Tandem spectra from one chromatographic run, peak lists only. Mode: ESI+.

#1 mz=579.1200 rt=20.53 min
356.919 : 1000; 221.070 : 875; 301.115 : 749; 417.052 : 445; 490.891 : 398; 561.459 : 376; 355.142 : 368; 416.065 : 354; 223.093 : 261; 280.989 : 229; 563.316 : 217; 283.129 : 214; 222.041 : 210; 560.403 : 200

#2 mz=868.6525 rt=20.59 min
526.329 : 1000; 146.981 : 418; 625.513 : 408; 506.361 : 353; 749.505 : 267; 603.539 : 212; 475.524 : 203; 300.699 : 181; 286.903 : 178; 505.206 : 176; 320.308 : 171; 274.229 : 170; 829.464 : 165; 268.107 : 163

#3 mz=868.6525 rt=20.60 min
810.627 : 1000; 868.648 : 305; 808.607 : 122; 526.317 : 92; 809.677 : 61; 832.597 : 42; 504.387 : 33

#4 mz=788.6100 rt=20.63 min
183.995 : 1000; 184.999 : 275; 186.033 : 110

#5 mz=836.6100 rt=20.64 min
184.032 : 1000; 776.528 : 113; 777.544 : 51

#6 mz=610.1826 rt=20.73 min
355.070 : 1000; 221.084 : 337; 281.051 : 235; 400.985 : 172; 266.999 : 165; 285.010 : 161; 149.045 : 123; 415.037 : 107; 299.062 : 93; 147.066 : 75; 239.095 : 69; 326.966 : 35; 418.995 : 32

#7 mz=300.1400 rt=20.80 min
283.167 : 1000; 240.132 : 649; 227.282 : 136; 241.178 : 134; 294.802 : 123; 270.132 : 115; 229.274 : 114; 284.001 : 93; 265.261 : 87; 183.072 : 78; 189.056 : 70; 254.264 : 51; 184.992 : 48; 232.126 : 40

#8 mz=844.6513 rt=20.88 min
184.073 : 1000; 502.329 : 927; 506.360 : 309; 146.981 : 92; 277.968 : 54; 738.472 : 50; 668.957 : 50; 275.963 : 47; 550.223 : 46; 534.974 : 46; 332.772 : 41; 403.365 : 39; 350.278 : 38; 729.500 : 36

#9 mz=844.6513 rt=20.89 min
502.338 : 1000; 506.372 : 335; 786.597 : 316; 808.569 : 285; 785.655 : 247; 809.584 : 164; 757.068 : 154; 184.001 : 148; 784.602 : 124; 826.851 : 111; 661.538 : 80; 623.176 : 75; 787.554 : 69; 682.976 : 63

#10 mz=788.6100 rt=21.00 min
184.041 : 1000; 185.051 : 280; 185.994 : 92; 729.579 : 48; 771.628 : 46; 728.516 : 39; 506.326 : 31

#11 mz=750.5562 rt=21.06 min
184.073 : 1000; 185.077 : 216; 186.078 : 56

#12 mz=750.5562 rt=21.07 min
184.072 : 1000; 185.037 : 216; 663.485 : 188; 625.604 : 174; 186.015 : 91; 626.690 : 88; 691.563 : 72; 364.411 : 51; 390.287 : 43; 609.351 : 38; 664.818 : 36; 692.965 : 30

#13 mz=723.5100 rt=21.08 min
664.449 : 1000; 663.511 : 517; 723.506 : 408; 706.542 : 219; 705.543 : 170; 599.514 : 146; 608.479 : 48; 598.794 : 36; 574.080 : 33; 665.456 : 31

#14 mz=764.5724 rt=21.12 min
102.127 : 1000; 184.073 : 110

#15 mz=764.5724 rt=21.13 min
378.250 : 1000; 746.561 : 835; 404.342 : 721; 747.526 : 616; 184.039 : 536; 663.496 : 411; 583.726 : 377; 387.371 : 350; 704.642 : 325; 500.413 : 300; 728.471 : 294; 584.629 : 274; 748.701 : 274; 479.211 : 266

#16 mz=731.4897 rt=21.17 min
184.073 : 1000; 731.497 : 384; 551.329 : 239; 607.392 : 165; 495.265 : 162; 663.455 : 38

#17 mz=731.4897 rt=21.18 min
663.422 : 1000; 731.490 : 556; 184.032 : 234; 713.530 : 131; 714.367 : 33

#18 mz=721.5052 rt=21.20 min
184.033 : 1000; 721.503 : 302; 185.177 : 110; 186.140 : 79; 479.432 : 73; 597.680 : 47; 663.424 : 47; 482.472 : 31

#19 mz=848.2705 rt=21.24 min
184.073 : 1000; 355.070 : 668; 341.018 : 341; 281.051 : 234; 266.999 : 170; 504.345 : 147; 285.010 : 140; 359.028 : 130; 185.077 : 116; 223.063 : 91; 578.267 : 89; 665.549 : 87; 299.061 : 82; 492.344 : 79

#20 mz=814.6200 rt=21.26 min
183.973 : 1000; 184.996 : 260; 186.012 : 92; 796.569 : 42

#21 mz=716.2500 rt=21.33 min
237.079 : 1000; 239.076 : 331; 238.080 : 291; 311.098 : 44; 221.085 : 34

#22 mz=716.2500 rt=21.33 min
237.031 : 1000; 239.057 : 460; 238.037 : 348; 373.063 : 135; 311.110 : 114; 313.079 : 100; 371.229 : 78; 447.156 : 69; 207.042 : 69; 357.138 : 62; 312.108 : 60; 355.132 : 57; 461.226 : 50; 431.157 : 45

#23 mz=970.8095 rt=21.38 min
670.662 : 1000; 614.275 : 457; 670.340 : 276; 558.212 : 189; 482.506 : 123; 669.657 : 122; 370.189 : 104; 369.183 : 99; 314.126 : 88; 615.280 : 41; 182.032 : 39; 614.595 : 31; 313.120 : 30

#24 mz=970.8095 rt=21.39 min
670.594 : 1000; 669.870 : 312; 914.718 : 233; 614.230 : 91; 671.219 : 59; 913.771 : 47

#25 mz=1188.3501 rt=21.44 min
1170.829 : 1000; 768.820 : 989; 1100.969 : 974; 709.474 : 954; 792.271 : 887; 1171.687 : 855; 1071.569 : 806; 1104.303 : 745; 1073.513 : 711; 1131.648 : 642; 815.537 : 593; 769.751 : 576; 837.212 : 515; 1130.656 : 477

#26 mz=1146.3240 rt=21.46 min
1112.071 : 1000; 429.071 : 314; 355.985 : 229; 355.113 : 219; 430.205 : 202; 1110.727 : 185; 445.050 : 107; 267.003 : 56; 503.401 : 56; 251.083 : 55; 520.205 : 54; 371.167 : 51; 340.857 : 51; 358.952 : 50

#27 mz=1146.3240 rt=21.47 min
1111.374 : 1000; 429.059 : 665; 1110.500 : 434; 354.991 : 364; 281.022 : 281; 503.191 : 226; 371.109 : 208; 1094.972 : 183; 445.119 : 122; 341.101 : 121; 576.990 : 120; 359.075 : 72; 1096.545 : 53; 269.157 : 49

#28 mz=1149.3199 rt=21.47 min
1114.250 : 1000; 1113.252 : 298; 355.043 : 284; 430.089 : 258; 429.105 : 173; 1112.302 : 140; 341.145 : 132; 1119.822 : 99; 431.182 : 98; 355.966 : 93; 432.115 : 91; 281.047 : 84; 343.015 : 76; 504.099 : 66

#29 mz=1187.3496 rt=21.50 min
1129.351 : 1000; 820.847 : 609; 1168.459 : 571; 919.484 : 460; 1132.721 : 437; 564.584 : 358; 814.354 : 335; 850.021 : 328; 795.699 : 277; 911.447 : 231; 1067.142 : 167; 1036.044 : 141; 481.081 : 140; 877.109 : 110

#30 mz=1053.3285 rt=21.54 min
996.667 : 1000; 967.641 : 573; 1036.796 : 478; 937.328 : 363; 1037.826 : 302; 820.748 : 262; 726.518 : 257; 1016.543 : 243; 938.496 : 239; 993.529 : 235; 919.638 : 203; 854.856 : 168; 862.809 : 164; 267.173 : 161

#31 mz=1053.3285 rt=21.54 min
1035.782 : 1000; 995.150 : 645; 965.040 : 622; 968.364 : 580; 993.804 : 450; 937.656 : 258; 935.729 : 249; 1020.658 : 205; 1017.437 : 201; 890.908 : 183; 835.683 : 182; 821.767 : 181; 1006.778 : 151; 852.647 : 134

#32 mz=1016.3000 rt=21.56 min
237.079 : 1000; 357.066 : 987; 356.071 : 767; 343.017 : 547; 355.070 : 538; 341.017 : 528; 281.051 : 492; 342.018 : 420; 239.076 : 339; 238.080 : 323; 283.049 : 308; 149.044 : 302; 361.021 : 265; 267.000 : 261

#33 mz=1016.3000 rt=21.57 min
967.274 : 1000; 431.099 : 506; 981.148 : 459; 505.112 : 411; 966.505 : 353; 429.094 : 243; 506.084 : 242; 357.020 : 225; 430.118 : 214; 504.156 : 195; 507.124 : 187; 281.077 : 177; 355.153 : 175; 503.078 : 173

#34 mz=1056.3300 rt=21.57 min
968.156 : 1000; 876.878 : 792; 1015.655 : 698; 996.508 : 592; 998.737 : 570; 886.712 : 497; 997.641 : 335; 795.622 : 321; 1039.997 : 317; 1010.712 : 309; 790.697 : 295; 345.111 : 286; 938.956 : 277; 973.557 : 260

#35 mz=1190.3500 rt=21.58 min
1052.095 : 1000; 1146.973 : 931; 1132.485 : 579; 864.604 : 578; 1131.111 : 521; 710.518 : 466; 1148.951 : 397; 1154.546 : 313; 962.030 : 243; 716.394 : 226; 1109.438 : 162; 664.638 : 124; 819.797 : 81; 615.594 : 71

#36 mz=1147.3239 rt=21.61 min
1113.255 : 1000; 1090.303 : 535; 503.173 : 449; 1088.109 : 368; 874.083 : 359; 1039.525 : 350; 429.421 : 346; 798.595 : 293; 874.848 : 261; 431.047 : 257; 822.733 : 238; 372.047 : 224; 985.799 : 219; 978.619 : 208

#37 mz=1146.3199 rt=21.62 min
1111.014 : 1000; 1087.731 : 315; 429.167 : 302; 1010.863 : 248; 1086.585 : 241; 371.199 : 239; 445.153 : 226; 1128.381 : 225; 1061.837 : 225; 355.138 : 223; 794.532 : 188; 1108.932 : 183; 1097.719 : 176; 756.885 : 161

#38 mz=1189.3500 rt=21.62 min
1172.015 : 1000; 1157.618 : 821; 834.513 : 720; 1170.795 : 639; 796.054 : 636; 1104.415 : 576; 1044.339 : 517; 781.611 : 443; 1131.800 : 413; 1013.552 : 383; 1058.893 : 346; 1143.580 : 301; 1073.577 : 300; 1057.282 : 257

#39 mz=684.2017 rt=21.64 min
341.018 : 1000; 355.070 : 538; 359.028 : 407; 221.084 : 396; 429.088 : 320; 149.045 : 188; 281.051 : 177; 225.043 : 168; 400.985 : 137; 207.032 : 120; 147.066 : 117; 285.010 : 108; 266.999 : 104; 239.095 : 75

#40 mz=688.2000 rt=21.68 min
431.090 : 1000; 433.048 : 933; 432.083 : 544; 430.170 : 292; 357.052 : 219; 343.017 : 167; 429.086 : 165; 359.046 : 111; 358.088 : 86; 356.081 : 78; 344.020 : 70; 345.048 : 62; 355.187 : 54; 342.047 : 51

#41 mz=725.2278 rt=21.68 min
681.488 : 1000; 682.474 : 467; 386.179 : 99; 545.509 : 89; 544.569 : 77; 562.699 : 66; 250.269 : 52; 164.004 : 50; 601.653 : 46; 563.597 : 36; 583.722 : 32; 706.566 : 32; 707.518 : 32; 441.137 : 32

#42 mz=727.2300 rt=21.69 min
683.457 : 1000; 710.583 : 822; 709.836 : 301; 669.398 : 234; 698.448 : 222; 684.520 : 189; 665.538 : 148; 708.707 : 112; 586.536 : 94; 533.560 : 86; 551.507 : 83; 661.802 : 81; 547.685 : 76; 544.699 : 71

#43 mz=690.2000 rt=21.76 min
433.033 : 1000; 432.088 : 536; 435.042 : 502; 434.040 : 458; 431.029 : 382; 359.082 : 157; 357.016 : 120; 344.989 : 112; 358.007 : 110; 343.005 : 108; 344.025 : 104; 430.007 : 77; 673.379 : 67; 360.036 : 56

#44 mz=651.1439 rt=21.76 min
221.085 : 1000; 98.059 : 762; 283.151 : 760; 555.100 : 717; 611.843 : 706; 214.877 : 682; 101.874 : 665; 180.889 : 654; 495.744 : 642; 156.197 : 622; 146.983 : 620; 639.805 : 591; 277.797 : 580

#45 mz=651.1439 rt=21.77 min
633.376 : 1000; 355.117 : 812; 608.701 : 556; 221.148 : 549; 632.548 : 507; 593.065 : 466; 489.089 : 392; 591.479 : 369; 429.123 : 367; 614.864 : 347; 281.024 : 233; 478.885 : 204; 295.227 : 196; 642.378 : 191

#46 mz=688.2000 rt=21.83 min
431.031 : 1000; 433.043 : 914; 432.041 : 581; 357.119 : 264; 430.075 : 240; 342.976 : 175; 429.138 : 131; 359.046 : 118; 342.045 : 102; 345.062 : 95; 358.072 : 94; 343.964 : 90; 341.116 : 85; 356.001 : 78

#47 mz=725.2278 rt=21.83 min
146.982 : 1000; 579.534 : 327; 601.516 : 258; 164.008 : 46; 441.236 : 40; 95.085 : 34

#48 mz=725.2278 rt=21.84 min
601.543 : 1000; 579.531 : 127; 707.576 : 59; 681.566 : 51

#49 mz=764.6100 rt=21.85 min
184.057 : 1000; 185.027 : 275; 186.033 : 96

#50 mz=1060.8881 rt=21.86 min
702.688 : 1000; 402.214 : 100; 245.093 : 47; 701.673 : 38; 246.099 : 34

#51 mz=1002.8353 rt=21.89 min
702.689 : 1000; 402.215 : 224; 245.094 : 106; 246.100 : 95; 701.680 : 44; 189.031 : 38; 401.209 : 31

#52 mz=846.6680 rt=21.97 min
788.649 : 1000; 504.404 : 258; 846.669 : 145; 810.620 : 101; 787.652 : 75; 506.361 : 74; 811.583 : 51

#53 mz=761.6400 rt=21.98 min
184.068 : 1000; 185.020 : 208; 742.635 : 109; 743.614 : 101; 186.052 : 45

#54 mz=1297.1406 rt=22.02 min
1263.033 : 1000; 1249.086 : 201; 1175.063 : 159; 1265.064 : 121; 1264.317 : 36

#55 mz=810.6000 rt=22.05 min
627.531 : 1000; 146.982 : 737; 751.524 : 691; 810.596 : 489; 605.550 : 385; 467.251 : 38

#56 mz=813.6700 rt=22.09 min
184.038 : 1000; 185.045 : 274; 795.648 : 248; 186.051 : 84; 754.511 : 53; 795.041 : 37; 796.614 : 36; 753.532 : 31

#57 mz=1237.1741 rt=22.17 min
1188.140 : 1000; 1202.155 : 649; 1100.135 : 392; 1204.127 : 314; 1114.136 : 298; 1219.973 : 211; 1201.519 : 165; 1187.247 : 131; 1026.115 : 101; 1099.081 : 61; 831.087 : 58; 1203.177 : 54; 1113.091 : 41; 831.859 : 39

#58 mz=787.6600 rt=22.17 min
184.040 : 1000; 185.037 : 288; 769.688 : 225; 186.055 : 93

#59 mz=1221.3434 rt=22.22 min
1187.365 : 1000; 1186.558 : 554; 429.119 : 342; 355.110 : 221; 1171.092 : 221; 429.975 : 220; 1185.835 : 184; 356.091 : 178; 431.152 : 172; 357.134 : 162; 503.228 : 158; 341.085 : 117; 371.130 : 114; 504.158 : 114

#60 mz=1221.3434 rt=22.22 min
1186.369 : 1000; 429.103 : 410; 1185.601 : 309; 355.146 : 240; 430.254 : 175; 1184.896 : 149; 504.225 : 141; 341.166 : 123; 445.175 : 112; 281.062 : 96; 503.079 : 84; 1170.310 : 51; 371.152 : 51; 520.167 : 49

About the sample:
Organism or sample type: Homo sapiens
Acquired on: LTQ Velos ETD
Method: LC-MS/MS lipidomics, positive mode
Material: cerebrospinal fluid
Clinical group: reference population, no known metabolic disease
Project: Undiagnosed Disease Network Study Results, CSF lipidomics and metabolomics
